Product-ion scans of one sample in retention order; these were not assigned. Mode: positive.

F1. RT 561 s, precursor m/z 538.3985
n peak_mz I
1 538.3989 26
2 522.5257 3
3 519.5131 3
4 327.3387 2
5 302.3044 2
6 300.3052 3
7 299.3048 38
8 289.0925 3
9 284.2876 12
10 283.2807 14
11 282.2802 100
12 281.2957 26
13 268.2965 4
14 264.2754 3
15 256.2589 3
16 255.2537 2
17 254.2649 4
18 239.2641 2
19 237.2243 4
20 189.1645 2
21 177.1639 2
22 169.0886 2
23 141.0718 2
24 125.1313 2
25 121.1002 2
26 85.0988 2
27 81.0712 3

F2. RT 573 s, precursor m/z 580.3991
n peak_mz I
1 580.3992 100
2 578.3853 3
3 563.3873 20
4 563.3196 2
5 562.3885 30
6 560.4630 2
7 314.1095 3
8 314.0875 2
9 296.0874 10
10 295.0757 2
11 284.0927 7
12 283.0768 2
13 282.0750 3
14 281.0777 8
15 256.1027 3
16 252.1045 3
17 251.0894 2
18 238.0897 2
19 237.0523 2
20 235.0598 3
21 225.0815 5
22 224.0663 2
23 223.0998 2
24 207.0670 2
25 204.0728 2
26 200.1078 2
27 197.0789 3
28 190.0849 2
29 189.0888 3
30 183.1040 2
31 176.0909 3
32 171.0801 2
33 165.1593 3
34 151.0684 6
35 146.0206 9
36 136.0372 4

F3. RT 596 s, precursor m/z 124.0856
n peak_mz I
1 124.0841 100
2 90.0619 5

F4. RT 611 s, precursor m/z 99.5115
n peak_mz I
1 98.0026 8
2 97.0766 7
3 97.0344 6
4 97.0080 100
5 96.0075 19
6 89.0001 8
7 88.0230 7
8 88.0025 24
9 87.0042 12
10 84.9464 3
11 76.9347 4

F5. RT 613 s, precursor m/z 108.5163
n peak_mz I
1 107.0138 22
2 106.1378 7
3 106.0131 100
4 104.0347 16
5 103.9534 21
6 99.0052 11
7 98.0131 67
8 97.0077 51
9 96.0104 33
10 95.0102 20
11 94.9393 11
12 89.9487 10
13 87.0025 36
14 86.0043 14
15 85.0055 15
16 82.9302 10

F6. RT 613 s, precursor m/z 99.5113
n peak_mz I
1 98.0061 17
2 97.0088 100
3 96.9729 3
4 96.0087 15
5 88.0035 15
6 87.0030 22
7 74.9373 5

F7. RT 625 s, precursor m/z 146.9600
n peak_mz I
1 146.9615 100
2 138.9887 5
3 136.9578 15
4 135.9512 7
5 135.0271 9
6 130.9719 11
7 130.9601 9
8 128.9500 88
9 126.0422 11
10 125.9603 9
11 123.9642 9
12 118.9430 18
13 118.0656 8
14 114.9691 32
15 80.0882 16

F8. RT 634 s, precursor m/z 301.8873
n peak_mz I
1 299.8907 17
2 298.8718 100
3 280.8621 36
4 276.8928 21
5 274.8959 18
6 272.8541 17
7 265.0584 13
8 261.8835 13
9 253.8759 65
10 252.9005 12
11 251.8857 60
12 236.8848 14
13 235.1840 14
14 233.8810 17
15 226.8891 94
16 224.9008 25
17 215.9036 13
18 213.8970 37
19 211.8869 12
20 208.8814 62
21 198.8976 33
22 196.8997 35
23 191.8809 13
24 190.8742 22
25 189.8756 33
26 180.8842 24
27 179.8807 20
28 178.8946 20
29 176.8697 12
30 175.8732 13
31 174.9896 13
32 173.8688 15
33 169.8725 12
34 144.8671 13
35 111.8689 12
36 81.0358 16

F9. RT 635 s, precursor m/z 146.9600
n peak_mz I
1 146.9584 100
2 141.9537 8
3 131.9733 6
4 129.1391 7
5 128.9498 88
6 123.9631 12
7 118.9426 26
8 118.9215 8
9 118.0613 7
10 97.9631 11
11 90.9451 10

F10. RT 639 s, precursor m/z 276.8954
n peak_mz I
1 270.8910 18
2 255.8808 15
3 254.9447 20
4 253.8791 67
5 252.9597 18
6 252.8693 14
7 241.8755 14
8 236.9298 18
9 231.9338 100
10 229.1474 10
11 227.9173 10
12 225.0761 10
13 223.9402 15
14 223.8671 11
15 215.8976 22
16 213.9217 79
17 211.9291 17
18 211.8926 14
19 203.9397 71
20 202.9472 12
21 201.9465 10
22 201.9209 24
23 197.8880 12
24 196.9301 12
25 190.1148 12
26 186.9350 39
27 185.9299 21
28 183.9135 11
29 177.8593 10
30 170.9485 16
31 169.9330 55
32 164.9819 11
33 160.9602 9
34 159.9673 11
35 127.8645 12
36 84.9582 15

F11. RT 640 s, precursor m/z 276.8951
n peak_mz I
1 270.8554 9
2 266.9229 13
3 262.8685 9
4 256.8873 15
5 254.9452 57
6 253.8772 61
7 252.8700 29
8 250.9026 12
9 236.9280 15
10 235.0439 11
11 234.9299 21
12 233.9911 16
13 233.9346 12
14 233.1259 9
15 232.9301 10
16 231.9430 60
17 231.8960 18
18 229.9268 9
19 226.8900 21
20 221.9075 15
21 215.8980 30
22 213.9205 100
23 213.8838 20
24 210.8905 14
25 204.9458 17
26 203.9437 16
27 203.8563 18
28 192.0092 11
29 191.8791 25
30 186.9337 37
31 185.9277 26
32 173.8690 14
33 169.9293 63
34 154.9965 16
35 127.8634 9
36 88.9538 17

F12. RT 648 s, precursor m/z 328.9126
n peak_mz I
1 321.0877 6
2 320.8161 8
3 312.3449 7
4 309.9021 9
5 305.8935 14
6 284.8771 7
7 283.8837 13
8 282.8806 100
9 281.8990 10
10 280.8854 19
11 268.7716 6
12 265.8999 6
13 265.0423 7
14 264.8707 9
15 263.9078 15
16 245.8943 6
17 244.9051 8
18 239.8900 7
19 238.8952 6
20 226.8919 64
21 225.8905 6
22 220.8805 9
23 218.8857 11
24 208.8813 9
25 197.8920 9
26 190.8753 18
27 189.8691 7
28 189.1608 6
29 180.8855 15
30 178.8900 6
31 177.8833 7
32 150.9823 6
33 133.9669 6
34 122.0570 7
35 93.9701 6
36 74.9529 9

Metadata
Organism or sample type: Homo sapiens
MS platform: maXis
Study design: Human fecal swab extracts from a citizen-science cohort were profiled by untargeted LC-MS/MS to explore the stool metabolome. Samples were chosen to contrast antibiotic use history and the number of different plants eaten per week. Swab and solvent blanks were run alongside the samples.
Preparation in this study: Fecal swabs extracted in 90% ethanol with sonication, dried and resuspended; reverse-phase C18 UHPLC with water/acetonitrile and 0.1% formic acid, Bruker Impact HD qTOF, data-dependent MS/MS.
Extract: 90% ethanol
Material: feces (swab extract)
Title: AMG 500 09202016
Tags: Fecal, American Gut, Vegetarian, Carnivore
